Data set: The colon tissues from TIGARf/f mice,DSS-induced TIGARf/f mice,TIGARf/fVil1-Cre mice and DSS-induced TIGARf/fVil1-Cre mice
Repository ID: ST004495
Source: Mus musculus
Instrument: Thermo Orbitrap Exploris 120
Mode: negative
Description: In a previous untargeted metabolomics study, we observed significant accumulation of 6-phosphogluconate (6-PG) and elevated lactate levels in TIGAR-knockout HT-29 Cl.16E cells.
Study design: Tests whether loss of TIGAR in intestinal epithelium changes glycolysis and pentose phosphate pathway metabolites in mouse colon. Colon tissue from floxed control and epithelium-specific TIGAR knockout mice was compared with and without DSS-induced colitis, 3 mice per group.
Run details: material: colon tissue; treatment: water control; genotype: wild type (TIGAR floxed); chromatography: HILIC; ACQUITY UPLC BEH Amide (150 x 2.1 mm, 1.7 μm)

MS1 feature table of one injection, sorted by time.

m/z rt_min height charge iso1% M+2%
852.6114 2.95 2.3e5 1 62 -
873.5667 2.95 1.5e5 - - -
762.5064 2.96 8.0e5 1 50 -
190.9859 2.96 2.4e5 - - -
894.6205 2.96 1.9e5 - - -
848.5408 2.96 1.8e5 - - -
698.5128 2.96 4.3e5 1 45 -
888.5777 2.96 1.5e5 - - -
144.0316 2.96 1.4e5 - - -
187.0513 2.97 2.1e5 - - -
782.5315 2.97 1.6e5 - - -
896.6366 2.97 1.1e5 - - -
238.9481 2.97 2.7e5 - - -
948.5942 2.97 1.8e5 - - -
874.5781 2.97 1.2e5 - - -
351.2323 2.97 1.2e5 - - -
201.9068 2.98 4.2e5 - - -
851.5950 2.98 2.8e5 1 55 -
869.5630 2.98 2.5e5 - - -
471.3343 2.98 1.3e5 - - -
738.5081 2.99 9.2e5 - - -
871.5800 2.99 3.3e5 - - -
842.5401 2.99 1.5e5 - - -
867.5486 2.99 3.1e5 1 53 -
785.5054 2.99 1.4e5 - - -
736.4887 3.00 3.6e5 1 59 -
188.0408 3.00 2.5e5 - - -
946.5789 3.00 1.6e5 1 77 -
826.5976 3.00 2.8e5 - - -
862.5606 3.00 1.2e5 - - -
769.5591 3.01 3.3e5 - - -
883.5328 3.01 2.9e5 1 53 -
203.0873 3.01 2.6e5 - - -
514.3753 3.01 2.5e5 - - -
950.6098 3.01 1.9e5 1 57 -
531.2550 3.01 1.6e5 - - -
402.1792 3.01 1.5e5 - - -
476.2781 3.01 1.3e5 - - -
928.5267 3.01 1.3e5 - - -
510.3122 3.01 1.1e5 - - -
216.9251 3.01 7.8e5 - - -
203.0231 3.01 3.9e5 - - -
762.5331 3.01 2.6e5 - - -
368.2412 3.01 2.1e5 - - -
925.5491 3.01 1.7e5 1 67 -
854.5901 3.01 1.4e5 1 71 -
172.9353 3.01 1.3e5 - - -
93.5096 3.01 1.2e5 - - -
998.5640 3.01 1.2e5 - - -
497.3345 3.01 1.1e5 - - -
816.5301 3.02 5.6e5 1 58 -
93.3981 3.02 2.4e5 - - -
514.2850 3.02 2.3e5 - - -
841.5348 3.02 2.0e5 - - -
898.5344 3.02 1.3e5 1 72 -
823.5613 3.02 7.8e5 - - -
922.5789 3.02 6.0e5 1 69 -
195.0874 3.02 1.1e5 - - -
838.5602 3.03 1.0e6 1 47 -
184.0102 3.03 5.1e5 - - -
788.5230 3.03 2.9e5 - - -
786.5084 3.03 1.3e5 - - -
870.6195 3.04 6.2e5 1 53 22
885.5484 3.04 1.4e5 - - -
177.8623 3.04 2.6e5 - - -
829.5341 3.04 1.8e5 - - -
855.5027 3.04 1.6e5 - - -
91.0553 3.04 1.1e5 - - -
189.9237 3.04 1.1e5 - - -
826.5572 3.05 4.5e5 1 47 -
728.5580 3.05 3.3e5 - - -
202.9874 3.05 2.1e5 - - -
673.5004 3.06 1.2e5 - - -
851.5152 3.06 1.1e5 - - -
740.5239 3.06 7.9e5 1 44 -
768.5550 3.06 7.3e5 - - -
794.5764 3.06 2.5e5 1 44 -
825.5777 3.07 7.2e5 - - -
924.5936 3.07 5.6e5 1 48 -
847.5781 3.07 3.8e5 1 46 -
93.6221 3.07 1.8e5 - - -
729.5623 3.07 1.5e5 - - -
845.5643 3.07 8.4e5 1 53 -
818.5434 3.07 5.1e5 - - -
812.5452 3.07 4.7e5 1 42 -
199.9098 3.07 4.2e5 - - -
927.5645 3.07 1.6e5 - - -
900.5424 3.07 1.2e5 - - -
78.9189 3.07 1.2e5 - - -
827.5958 3.08 2.4e5 - - -
857.5157 3.08 1.7e5 1 59 -
93.0094 3.08 1.4e5 - - -
828.5749 3.09 3.3e5 1 45 -
86.0247 3.09 1.5e5 - - -
830.5905 3.09 1.8e5 1 44 -
239.9457 3.09 1.4e5 - - -
772.5285 3.09 6.7e5 - - -
774.5430 3.10 5.4e5 1 47 -
797.5464 3.10 2.4e5 1 38 -
896.5639 3.10 1.4e5 1 76 -
